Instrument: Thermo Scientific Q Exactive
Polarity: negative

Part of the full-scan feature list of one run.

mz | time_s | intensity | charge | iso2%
426.323 | 421 | 2.3e5 | - | -
692.671 | 421 | 2.3e5 | - | -
596.496 | 421 | 2.3e5 | - | -
359.979 | 421 | 2.3e5 | - | -
519.987 | 421 | 2.2e5 | - | -
598.493 | 421 | 2.1e5 | 1 | -
518.655 | 421 | 2.1e5 | 3 | -
730.003 | 421 | 2.1e5 | 1 | 110
443.991 | 421 | 2.0e5 | - | -
677.000 | 421 | 2.0e5 | 1 | 61
659.332 | 421 | 2.0e5 | - | -
274.483 | 421 | 1.9e5 | - | -
386.481 | 421 | 1.9e5 | - | -
802.671 | 421 | 1.9e5 | - | -
501.654 | 421 | 1.9e5 | - | -
550.663 | 421 | 1.9e5 | - | -
307.974 | 421 | 1.8e5 | - | -
658.001 | 421 | 1.8e5 | - | -
544.491 | 421 | 1.8e5 | - | -
462.324 | 421 | 1.8e5 | - | -
429.651 | 421 | 1.7e5 | - | -
801.339 | 421 | 1.7e5 | - | -
493.485 | 421 | 1.7e5 | 1 | -
541.496 | 421 | 1.6e5 | - | -
834.012 | 421 | 1.6e5 | - | -
840.668 | 421 | 1.6e5 | - | -
697.996 | 421 | 1.6e5 | - | -
766.671 | 421 | 1.5e5 | - | -
605.663 | 421 | 1.5e5 | - | -
333.477 | 421 | 1.5e5 | - | -
800.674 | 421 | 1.4e5 | - | -
587.329 | 421 | 1.4e5 | - | -
640.333 | 421 | 1.3e5 | - | -
410.652 | 421 | 1.3e5 | - | -
642.996 | 421 | 1.3e5 | - | -
927.008 | 421 | 1.3e5 | - | -
604.332 | 421 | 1.3e5 | - | -
678.332 | 421 | 1.3e5 | - | -
411.318 | 421 | 1.2e5 | - | -
546.488 | 421 | 1.2e5 | - | -
692.005 | 421 | 1.2e5 | - | -
765.339 | 421 | 1.2e5 | - | -
594.499 | 421 | 1.2e5 | - | -
443.325 | 421 | 1.2e5 | - | -
278.477 | 421 | 1.2e5 | - | -
587.995 | 421 | 1.1e5 | - | -
392.319 | 421 | 1.1e5 | - | -
698.662 | 421 | 1.1e5 | - | -
621.001 | 421 | 1.1e5 | - | -
804.002 | 421 | 1.1e5 | - | -
980.013 | 421 | 1.1e5 | - | -
768.001 | 421 | 1.0e5 | - | -
483.320 | 421 | 1.0e5 | - | -
819.007 | 421 | 1.0e5 | - | -
143.970 | 421 | 9.8e4 | - | -
196.973 | 421 | 9.7e4 | - | -
486.496 | 421 | 9.6e4 | - | -
129.940 | 421 | 9.5e4 | - | -
944.677 | 421 | 9.3e4 | 3 | -
468.981 | 421 | 9.1e4 | - | -
357.482 | 421 | 8.9e4 | - | -
925.013 | 421 | 8.9e4 | - | -
747.670 | 421 | 8.6e4 | - | -
978.681 | 421 | 8.3e4 | - | -
231.953 | 421 | 8.3e4 | - | -
639.001 | 421 | 7.8e4 | - | -
176.953 | 421 | 7.8e4 | - | -
478.661 | 421 | 7.1e4 | - | -
221.053 | 421 | 7.0e4 | - | -
733.332 | 421 | 6.9e4 | - | -
819.673 | 421 | 6.7e4 | - | -
982.010 | 421 | 6.6e4 | - | -
254.971 | 421 | 6.3e4 | - | -
319.241 | 421 | 6.1e4 | - | -
180.947 | 421 | 5.8e4 | - | -
919.508 | 421 | 5.2e4 | - | -
500.322 | 422 | 4.3e5 | - | -
428.320 | 422 | 3.4e5 | - | -
783.007 | 422 | 3.2e5 | 1 | 85
836.675 | 422 | 2.9e5 | 3 | -
623.997 | 422 | 2.8e5 | - | -
385.482 | 422 | 2.8e5 | - | -
193.070 | 422 | 2.6e5 | - | -
121.033 | 422 | 2.4e5 | - | -
203.042 | 422 | 2.3e5 | - | -
784.338 | 422 | 2.2e5 | - | -
595.498 | 422 | 2.1e5 | - | -
624.995 | 422 | 2.1e5 | - | -
802.005 | 422 | 2.0e5 | - | -
304.979 | 422 | 2.0e5 | - | -
660.664 | 422 | 1.8e5 | - | -
835.011 | 422 | 1.7e5 | 3 | -
405.992 | 422 | 1.7e5 | - | -
458.996 | 422 | 1.6e5 | - | -
570.993 | 422 | 1.6e5 | - | -
569.995 | 422 | 1.5e5 | - | -
767.336 | 422 | 1.5e5 | - | -
873.342 | 422 | 1.5e5 | - | -
787.001 | 422 | 1.4e5 | - | -
786.335 | 422 | 1.4e5 | - | -
837.508 | 422 | 1.3e5 | - | -
122.045 | 422 | 1.2e5 | - | -
803.337 | 422 | 1.2e5 | - | -
871.344 | 422 | 1.2e5 | - | -
926.343 | 422 | 1.1e5 | - | -
781.010 | 422 | 1.1e5 | - | -
841.003 | 422 | 1.1e5 | 1 | -
979.347 | 422 | 9.7e4 | - | -
174.105 | 422 | 9.5e4 | - | -
567.998 | 422 | 9.1e4 | - | -
782.009 | 422 | 9.1e4 | - | -
330.980 | 422 | 9.0e4 | - | -
555.323 | 422 | 8.9e4 | - | -
164.012 | 422 | 8.9e4 | - | -
105.030 | 422 | 8.7e4 | - | -
732.666 | 422 | 8.2e4 | - | -
870.679 | 422 | 8.1e4 | - | -
757.503 | 422 | 7.6e4 | 1 | -
194.976 | 422 | 7.5e4 | - | -
291.210 | 422 | 7.3e4 | - | -
147.049 | 422 | 7.3e4 | - | -
675.669 | 422 | 7.0e4 | - | -
593.501 | 422 | 7.0e4 | - | -
102.020 | 424 | 4.1e5 | - | -
144.067 | 424 | 3.7e5 | - | -
329.093 | 424 | 2.9e5 | - | -
597.495 | 424 | 2.4e5 | - | -
622.998 | 424 | 2.4e5 | - | -
112.999 | 424 | 2.3e5 | - | -
165.078 | 424 | 1.7e5 | - | -
105.019 | 424 | 1.5e5 | - | -
201.113 | 424 | 1.4e5 | - | -
120.049 | 424 | 1.1e5 | - | -
138.067 | 424 | 1.1e5 | - | -
943.013 | 424 | 1.1e5 | - | -
137.083 | 424 | 9.5e4 | - | -
163.040 | 424 | 9.2e4 | - | -
91.031 | 424 | 6.8e4 | - | -
88.004 | 425 | 4.1e5 | - | -
87.009 | 425 | 4.0e5 | - | -
198.954 | 425 | 3.9e5 | - | -
98.025 | 425 | 2.0e5 | - | -
126.031 | 425 | 1.8e5 | 1 | -
130.051 | 425 | 1.7e5 | - | -
137.024 | 425 | 1.5e5 | - | -
198.934 | 425 | 1.0e5 | - | -
197.958 | 425 | 8.3e4 | - | -
125.097 | 425 | 7.6e4 | - | -
202.929 | 425 | 5.9e4 | - | -
96.922 | 427 | 4.3e5 | - | -
146.867 | 427 | 1.8e5 | - | -
144.870 | 427 | 1.6e5 | - | -
127.015 | 427 | 1.4e5 | - | -
200.932 | 427 | 1.2e5 | - | -
185.082 | 427 | 1.1e5 | - | -
128.072 | 427 | 1.0e5 | - | -
117.056 | 427 | 9.5e4 | - | -
126.056 | 427 | 6.9e4 | - | -
215.010 | 427 | 6.3e4 | - | -
148.864 | 427 | 5.8e4 | - | -
159.103 | 427 | 5.5e4 | - | -
164.072 | 428 | 2.1e5 | - | -
74.024 | 428 | 2.0e5 | - | -
165.078 | 428 | 1.6e5 | - | -
108.902 | 428 | 1.4e5 | - | -
252.942 | 428 | 1.1e5 | - | -
130.889 | 428 | 1.1e5 | - | -
128.892 | 428 | 1.1e5 | - | -
131.071 | 428 | 1.1e5 | - | -
122.025 | 428 | 9.0e4 | - | -
186.113 | 428 | 8.2e4 | - | -
112.040 | 428 | 7.9e4 | - | -
76.031 | 428 | 6.5e4 | - | -
156.067 | 428 | 6.2e4 | - | -
157.050 | 428 | 6.1e4 | - | -
88.998 | 428 | 3.9e4 | - | -
112.015 | 428 | 3.8e4 | - | -
169.070 | 429 | 4.3e5 | - | -
138.056 | 429 | 4.3e5 | - | -
179.038 | 429 | 3.0e5 | - | -
258.921 | 429 | 2.9e5 | - | -
143.071 | 429 | 2.0e5 | - | -
218.093 | 429 | 1.8e5 | - | -
118.969 | 429 | 1.5e5 | - | -
276.932 | 429 | 1.4e5 | - | -
108.045 | 429 | 1.2e5 | - | -
323.011 | 429 | 1.2e5 | - | -
464.302 | 429 | 1.1e5 | - | -
329.923 | 429 | 1.1e5 | - | -
86.025 | 429 | 9.5e4 | - | -
335.125 | 429 | 8.3e4 | - | -
278.975 | 429 | 8.2e4 | - | -
257.925 | 429 | 7.9e4 | - | -
80.965 | 429 | 5.8e4 | - | -
168.136 | 429 | 5.5e4 | - | -
254.939 | 429 | 5.5e4 | - | -
297.153 | 429 | 5.4e4 | - | -
365.011 | 429 | 5.4e4 | - | -
192.958 | 429 | 5.3e4 | - | -
167.997 | 429 | 5.0e4 | - | -
